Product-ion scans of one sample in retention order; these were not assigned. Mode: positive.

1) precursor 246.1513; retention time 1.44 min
> 86.095 478
> 132.065 999
> 133.067 121
> 246.151 111

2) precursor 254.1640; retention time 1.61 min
> 122.098 48
> 125.066 88
> 154.074 27
> 154.939 52
> 167.117 88
> 194.125 73
> 195.112 621
> 196.064 30
> 196.117 140
> 213.926 34
> 216.945 45
> 234.953 29
> 237.135 88
> 252.088 49
> 254.160 999

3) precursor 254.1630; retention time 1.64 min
> 125.070 45
> 143.081 36
> 155.978 28
> 167.115 51
> 185.101 22
> 195.113 523
> 196.075 45
> 196.115 78
> 233.075 25
> 239.147 29
> 254.161 999

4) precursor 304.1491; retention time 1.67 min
> 86.098 147
> 144.046 105
> 155.010 89
> 170.047 67
> 183.102 67
> 201.123 999
> 202.125 233
> 203.106 77
> 215.141 57
> 225.025 54
> 228.133 77
> 229.113 118
> 230.127 57
> 243.091 102
> 245.148 64
> 258.153 54
> 285.223 61
> 287.207 83
> 300.185 61

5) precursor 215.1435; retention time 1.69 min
> 84.960 79
> 116.072 999
> 136.146 59
> 150.968 62
> 171.977 56
> 179.135 97
> 197.029 53
> 198.185 65
> 204.944 47

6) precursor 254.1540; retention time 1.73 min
> 85.094 49
> 124.112 56
> 125.074 178
> 133.003 43
> 166.135 48
> 167.117 166
> 194.127 206
> 195.112 999
> 196.117 322
> 213.921 65
> 237.131 60
> 239.151 75

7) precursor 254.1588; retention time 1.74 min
> 151.123 28
> 167.117 90
> 194.132 35
> 195.113 705
> 196.118 36
> 235.050 29
> 239.145 37
> 254.160 999

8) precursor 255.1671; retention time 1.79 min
> 125.070 119
> 167.120 162
> 169.135 107
> 194.128 74
> 195.113 999
> 196.114 147
> 237.135 95

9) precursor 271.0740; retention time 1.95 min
> 90.060 49
> 102.974 53
> 108.040 42
> 113.068 47
> 138.040 52
> 140.017 999
> 141.019 69
> 149.004 91
> 166.031 168
> 181.902 64
> 182.029 964
> 183.029 111
> 208.043 380
> 211.111 55
> 225.073 288
> 226.074 63
> 249.100 43
> 254.045 224
> 255.061 109
> 255.099 91
> 271.075 493

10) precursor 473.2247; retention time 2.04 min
> 86.095 172
> 88.040 74
> 152.033 88
> 159.023 108
> 195.075 83
> 201.122 265
> 202.126 74
> 206.161 71
> 210.096 56
> 229.114 118
> 247.035 64
> 247.131 957
> 248.032 81
> 248.129 160
> 249.085 999
> 250.090 238
> 270.149 61
> 285.098 66
> 293.056 74
> 294.089 79
> 300.082 88
> 304.154 66
> 306.102 71
> 315.866 64
> 343.151 59
> 360.115 59
> 393.019 71
> 454.195 59

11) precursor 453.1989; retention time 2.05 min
> 83.085 70
> 84.044 45
> 116.069 86
> 174.924 45
> 181.094 140
> 182.104 111
> 183.080 43
> 209.091 386
> 225.108 64
> 227.030 53
> 227.100 999
> 228.053 57
> 228.103 68
> 229.159 51
> 239.135 55
> 242.109 62
> 266.109 57
> 272.082 49
> 306.915 62
> 306.979 45
> 332.992 47
> 366.190 49
> 380.078 45
> 388.086 53
> 402.161 64
> 420.191 57
> 424.997 51
> 438.200 53

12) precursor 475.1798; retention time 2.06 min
> 86.097 141
> 128.005 67
> 132.105 131
> 133.104 69
> 137.046 69
> 155.115 82
> 169.063 69
> 172.025 82
> 187.109 82
> 191.067 295
> 197.977 98
> 202.129 69
> 203.106 74
> 225.802 77
> 241.117 80
> 242.122 105
> 247.130 999
> 248.127 90
> 249.084 942
> 249.137 108
> 250.086 113
> 258.153 110
> 301.089 100
> 304.147 67
> 327.033 64
> 431.039 67
> 435.053 74
> 475.174 74

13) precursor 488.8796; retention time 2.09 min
> 193.061 227
> 194.066 61
> 235.071 999
> 236.071 180

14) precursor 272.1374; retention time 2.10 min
> 99.009 83
> 110.033 96
> 112.045 69
> 113.074 73
> 115.051 53
> 115.074 129
> 117.934 48
> 123.091 71
> 141.105 87
> 143.122 83
> 149.070 76
> 156.038 62
> 158.088 53
> 166.099 216
> 173.090 76
> 182.026 46
> 194.092 96
> 204.111 87
> 209.143 87
> 212.103 999
> 215.104 51
> 226.130 48
> 229.122 101
> 230.123 51
> 248.905 48
> 254.198 57
> 256.265 60
> 272.136 517

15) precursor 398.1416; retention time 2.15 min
> 127.088 105
> 130.032 107
> 143.083 52
> 147.061 311
> 148.059 57
> 151.985 100
> 157.087 65
> 165.107 70
> 165.143 57
> 182.080 53
> 186.030 59
> 201.123 59
> 229.119 361
> 230.122 55
> 241.030 53
> 242.104 63
> 266.112 424
> 267.118 77
> 268.080 999
> 269.085 65
> 339.959 50
> 343.233 55
> 350.125 76
> 373.070 55
> 378.197 61
> 380.133 345
> 383.236 61
> 398.141 208

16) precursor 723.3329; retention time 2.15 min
> 86.108 78
> 129.102 59
> 143.078 59
> 160.825 62
> 166.041 59
> 171.076 185
> 189.063 76
> 189.092 187
> 204.083 130
> 220.075 62
> 268.131 247
> 281.132 62
> 286.137 247
> 297.156 69
> 305.116 66
> 325.092 66
> 341.138 121
> 380.094 93
> 414.201 59
> 456.207 121
> 458.187 64
> 536.120 76
> 551.127 59
> 553.263 422
> 554.262 142
> 610.288 59
> 709.877 95
> 723.331 999

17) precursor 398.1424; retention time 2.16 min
> 118.030 57
> 132.068 92
> 147.058 276
> 148.061 41
> 151.981 106
> 157.108 53
> 182.075 45
> 193.051 41
> 199.039 59
> 202.107 50
> 229.117 162
> 242.105 47
> 257.047 43
> 265.091 43
> 268.079 999
> 269.079 113
> 296.991 50
> 337.106 68
> 337.156 51
> 380.134 247
> 381.134 120
> 387.000 50
> 398.140 199

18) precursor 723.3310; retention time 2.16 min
> 127.089 52
> 171.075 160
> 173.063 35
> 183.116 39
> 186.076 42
> 189.090 87
> 238.061 39
> 240.132 75
> 268.129 82
> 286.141 168
> 318.657 36
> 352.075 36
> 365.150 36
> 367.193 36
> 410.208 58
> 438.180 41
> 438.214 65
> 443.898 37
> 486.228 41
> 515.082 35
> 548.129 58
> 552.295 45
> 553.261 316
> 554.255 89
> 555.648 35
> 570.167 35
> 610.271 59
> 723.332 999

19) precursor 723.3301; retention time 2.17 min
> 104.071 32
> 129.085 31
> 143.084 32
> 171.075 72
> 189.084 63
> 211.107 32
> 225.993 33
> 268.132 100
> 284.117 32
> 286.139 163
> 287.139 99
> 288.151 39
> 330.070 38
> 346.028 40
> 350.135 31
> 381.170 37
> 438.180 53
> 456.210 107
> 492.139 32
> 535.244 89
> 553.189 47
> 553.260 313
> 554.264 36
> 555.273 103
> 610.270 36
> 612.282 42
> 648.295 44
> 723.332 999

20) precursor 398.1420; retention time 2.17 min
> 100.076 50
> 110.069 45
> 140.013 63
> 147.060 308
> 151.984 231
> 159.108 46
> 184.098 85
> 189.117 50
> 195.111 48
> 197.040 88
> 205.045 81
> 208.983 54
> 229.116 77
> 251.115 46
> 266.115 98
> 267.110 46
> 268.077 999
> 269.077 63
> 270.073 67
> 278.060 50
> 315.084 60
> 334.947 67
> 377.016 59
> 380.130 242
> 381.133 122
> 385.364 51
> 396.176 51
> 398.146 81

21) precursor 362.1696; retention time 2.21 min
> 86.059 136
> 86.094 109
> 101.072 68
> 127.086 92
> 143.082 62
> 155.079 92
> 171.078 187
> 172.078 42
> 177.091 62
> 183.113 78
> 189.087 999
> 189.124 49
> 190.093 74
> 200.104 43
> 205.097 79
> 211.108 46
> 240.137 74
> 251.103 51
> 258.144 47
> 268.129 512
> 284.127 49
> 286.134 143
> 326.154 47
> 341.147 141
> 343.167 58

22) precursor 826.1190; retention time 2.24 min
> 188.071 181
> 205.097 242
> 540.007 53
> 622.029 999
> 623.034 140

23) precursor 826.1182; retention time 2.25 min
> 188.071 205
> 205.097 322
> 540.007 54
> 622.029 999
> 623.031 142

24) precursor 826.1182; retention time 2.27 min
> 188.071 235
> 205.097 250
> 540.009 56
> 622.029 999
> 623.031 151

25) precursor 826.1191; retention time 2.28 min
> 188.070 216
> 205.097 237
> 540.005 53
> 622.029 999
> 623.034 118

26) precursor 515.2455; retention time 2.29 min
> 116.072 126
> 127.084 126
> 133.063 68
> 151.050 52
> 155.083 279
> 169.134 145
> 181.070 56
> 189.087 366
> 192.095 47
> 197.089 50
> 197.127 45
> 198.075 56
> 215.140 483
> 216.131 90
> 217.105 58
> 244.094 66
> 254.112 48
> 255.150 52
> 272.163 247
> 301.116 64
> 325.160 76
> 329.182 127
> 336.151 52
> 396.112 50
> 398.172 63
> 471.120 47
> 512.181 77
> 515.247 999

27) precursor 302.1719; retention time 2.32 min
> 114.091 44
> 116.071 999
> 117.074 124
> 130.085 42
> 159.113 590
> 160.115 114
> 187.105 261
> 188.108 85
> 302.175 122

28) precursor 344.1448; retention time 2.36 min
> 82.063 86
> 84.076 92
> 110.016 105
> 110.061 89
> 116.069 283
> 118.085 999
> 119.092 83
> 123.043 108
> 127.087 111
> 136.074 94
> 143.116 83
> 152.057 83
> 156.088 111
> 173.094 427
> 181.059 175
> 183.111 80
> 187.107 144
> 188.067 172
> 227.067 203
> 233.114 175
> 245.156 122
> 246.152 136
> 259.963 89
> 307.052 97
> 309.849 86
> 311.091 100
> 327.197 142
> 342.201 89

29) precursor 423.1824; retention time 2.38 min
> 131.952 32
> 153.917 29
> 225.092 29
> 229.124 31
> 235.089 50
> 242.150 52
> 249.100 21
> 261.129 454
> 262.134 51
> 273.006 23
> 360.068 29
> 415.205 21
> 423.183 999

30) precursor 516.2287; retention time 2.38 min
> 127.085 336
> 129.100 107
> 155.082 492
> 156.086 147
> 172.099 101
> 184.114 92
> 185.054 101
> 188.925 98
> 215.138 868
> 217.082 140
> 229.149 144
> 237.103 98
> 247.968 92
> 254.162 104
> 267.099 104
> 272.154 406
> 286.102 186
> 302.105 140
> 331.166 116
> 337.033 101
> 367.161 113
> 403.182 116
> 417.128 95
> 425.201 110
> 437.134 119
> 498.217 202
> 514.264 128
> 516.232 999

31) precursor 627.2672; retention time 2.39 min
> 229.153 126
> 229.928 51
> 242.785 55
> 243.942 73
> 246.932 117
> 271.090 58
> 289.994 60
> 329.967 64
> 357.179 52
> 363.159 55
> 384.142 96
> 400.119 49
> 415.983 54
> 425.141 67
> 441.165 70
> 454.227 129
> 456.228 55
> 467.979 52
> 538.197 66
> 560.012 58
> 575.073 70
> 622.029 51
> 622.708 54
> 623.031 239
> 624.041 999
> 624.288 55
> 625.043 174
> 627.260 121

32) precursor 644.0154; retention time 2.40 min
> 119.064 97
> 169.131 118
> 186.088 97
> 187.072 104
> 292.105 97
> 295.166 93
> 302.137 90
> 339.057 124
> 343.168 97
> 383.138 97
> 397.072 93
> 398.205 121
> 401.671 107
> 421.463 90
> 430.179 107
> 448.865 100
> 458.108 86
> 460.124 86
> 469.098 111
> 515.482 114
> 538.204 118
> 573.231 93
> 627.256 90
> 641.002 294
> 641.238 107
> 641.495 107
> 642.340 111
> 644.006 999

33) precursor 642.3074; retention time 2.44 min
> 117.074 61
> 128.088 61
> 146.070 75
> 169.136 97
> 172.107 66
> 181.135 75
> 194.124 64
> 217.119 173
> 218.109 66
> 256.124 75
> 274.138 173
> 323.177 61
> 329.964 77
> 341.184 97
> 369.168 75
> 372.137 64
> 398.206 154
> 426.127 61
> 426.219 99
> 453.277 72
> 470.267 81
> 480.096 72
> 524.257 66
> 528.203 70
> 573.256 72
> 582.014 64
> 634.767 75
> 642.314 999

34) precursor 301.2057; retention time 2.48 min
> 89.059 219
> 133.086 252
> 177.113 123
> 283.175 999
> 284.180 130

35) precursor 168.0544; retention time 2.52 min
> 84.960 120
> 102.968 76
> 126.041 291
> 139.051 46
> 139.065 53
> 145.020 116
> 148.058 135
> 150.094 61
> 151.028 49
> 162.009 97
> 163.027 42
> 168.053 999

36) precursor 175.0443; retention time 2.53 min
> 86.096 322
> 114.972 73
> 119.050 73
> 122.045 44
> 126.042 130
> 129.105 117
> 131.881 79
> 132.099 331
> 132.930 42
> 133.103 53
> 146.041 194
> 155.045 273
> 175.045 999

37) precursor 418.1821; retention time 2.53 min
> 86.059 105
> 86.095 70
> 189.086 999
> 190.089 72
> 202.107 137
> 418.180 65

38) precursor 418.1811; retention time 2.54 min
> 86.060 142
> 184.097 61
> 189.087 999
> 190.090 111
> 202.108 101

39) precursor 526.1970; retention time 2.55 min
> 120.085 131
> 133.069 53
> 146.028 103
> 146.101 48
> 158.097 61
> 177.062 50
> 222.090 57
> 240.098 118
> 241.105 50
> 244.069 53
> 258.108 127
> 260.074 57
> 272.064 52
> 316.099 73
> 343.106 82
> 349.183 999
> 350.187 135
> 357.010 49
> 361.122 65
> 379.135 91
> 462.180 65
> 490.172 50
> 498.202 50
> 508.182 159
> 509.186 76
> 511.216 53
> 523.128 74
> 526.201 641

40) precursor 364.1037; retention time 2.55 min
> 109.052 93
> 132.067 48
> 134.069 49
> 135.069 183
> 136.074 47
> 140.017 192
> 165.023 48
> 166.033 67
> 190.089 42
> 275.086 400
> 299.093 48
> 317.095 999
> 318.098 257
> 346.074 107
> 364.104 145

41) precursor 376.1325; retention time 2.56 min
> 86.097 79
> 133.074 99
> 140.016 279
> 154.032 97
> 165.103 70
> 166.087 66
> 176.093 316
> 177.104 600
> 178.104 101
> 179.080 106
> 180.091 362
> 182.029 151
> 184.092 60
> 187.105 74
> 193.100 77
> 194.024 64
> 202.105 116
> 215.131 58
> 219.100 72
> 302.161 116
> 316.118 81
> 327.181 58
> 347.963 72
> 357.217 68
> 358.115 79
> 359.135 145
> 359.207 79
> 376.130 999

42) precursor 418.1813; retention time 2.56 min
> 86.060 70
> 120.083 50
> 144.067 44
> 189.087 999
> 190.091 184
> 193.082 44
> 202.108 106
> 230.100 52
> 273.079 48
> 290.191 46
> 343.149 62
> 418.182 50

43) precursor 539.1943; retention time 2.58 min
> 89.062 59
> 168.062 53
> 180.016 67
> 184.064 53
> 189.037 53
> 191.087 55
> 215.138 65
> 239.127 71
> 287.063 57
> 311.123 61
> 333.062 101
> 343.169 55
> 344.107 158
> 362.112 198
> 363.162 999
> 364.167 182
> 365.150 202
> 396.145 55
> 398.232 71
> 401.250 53
> 407.162 69
> 410.179 53
> 421.941 55
> 437.242 59
> 494.167 57
> 536.221 142
> 537.231 93
> 539.195 560

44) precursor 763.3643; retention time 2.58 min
> 211.108 161
> 222.123 207
> 229.119 798
> 230.125 205
> 268.127 172
> 273.159 73
> 282.140 82
> 303.231 152
> 324.140 85
> 341.198 85
> 344.182 117
> 399.193 216
> 407.070 91
> 417.224 88
> 432.219 131
> 474.762 82
> 496.237 353
> 507.253 190
> 517.242 181
> 522.113 73
> 535.243 283
> 535.274 178
> 536.239 143
> 553.261 254
> 632.310 187
> 671.238 88
> 728.274 91
> 763.370 999

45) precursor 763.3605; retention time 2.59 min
> 127.087 139
> 155.082 124
> 165.104 204
> 200.092 70
> 211.107 68
> 222.122 232
> 229.120 936
> 230.120 103
> 268.124 112
> 286.141 171
> 381.058 67
> 401.192 67
> 414.222 80
> 478.240 108
> 496.241 556
> 497.266 82
> 507.260 95
> 508.265 97
> 536.254 127
> 553.266 278
> 576.544 70
> 596.098 72
> 618.675 74
> 627.093 72
> 636.275 68
> 714.927 78
> 760.373 86
> 763.362 999

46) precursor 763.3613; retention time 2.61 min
> 127.087 70
> 132.064 43
> 155.081 120
> 165.104 128
> 183.110 61
> 211.109 179
> 222.126 100
> 229.119 642
> 230.121 46
> 240.136 43
> 268.127 261
> 269.134 45
> 325.141 43
> 337.189 104
> 377.188 43
> 399.184 81
> 432.236 101
> 455.218 42
> 478.233 112
> 496.242 409
> 497.243 138
> 507.256 72
> 517.242 49
> 535.247 191
> 536.252 92
> 553.260 86
> 632.321 74
> 763.360 999

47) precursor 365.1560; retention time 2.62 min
> 305.158 82
> 363.162 884
> 365.156 999

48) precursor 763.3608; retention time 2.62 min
> 127.087 188
> 132.064 142
> 143.080 79
> 155.077 101
> 183.113 111
> 211.110 124
> 222.125 323
> 229.118 999
> 250.123 61
> 268.126 195
> 287.099 77
> 325.146 95
> 326.164 59
> 337.187 126
> 383.195 68
> 399.185 129
> 432.226 97
> 496.246 551
> 497.248 86
> 507.251 217
> 517.263 54
> 535.245 210
> 536.257 119
> 553.264 239
> 554.288 57
> 635.654 55
> 746.373 105
> 763.367 879

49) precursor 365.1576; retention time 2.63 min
> 305.156 121
> 363.163 999
> 365.159 95

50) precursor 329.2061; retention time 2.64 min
> 89.059 873
> 133.086 959
> 134.091 91
> 177.112 425
> 178.116 50
> 221.137 71
> 239.149 69
> 283.174 61
> 327.202 999

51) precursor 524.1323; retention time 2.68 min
> 120.078 40
> 123.067 27
> 135.056 165
> 136.074 33
> 149.034 24
> 150.090 174
> 151.099 56
> 156.079 29
> 158.087 24
> 166.087 75
> 166.944 24
> 168.104 140
> 182.065 54
> 214.054 33
> 284.139 83
> 285.148 53
> 297.108 25
> 311.087 37
> 314.174 28
> 331.403 25
> 346.124 142
> 347.125 32
> 348.049 24
> 348.100 382
> 349.101 36
> 446.258 29
> 522.148 68
> 524.131 999

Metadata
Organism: Homo sapiens
MS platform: maXis
Study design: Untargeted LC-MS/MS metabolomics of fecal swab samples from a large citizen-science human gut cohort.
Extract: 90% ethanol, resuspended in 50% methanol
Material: feces
Clinical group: unhealthy (not otherwise specified)
Title: AmericanGut3K dataset
Keywords: Fecal
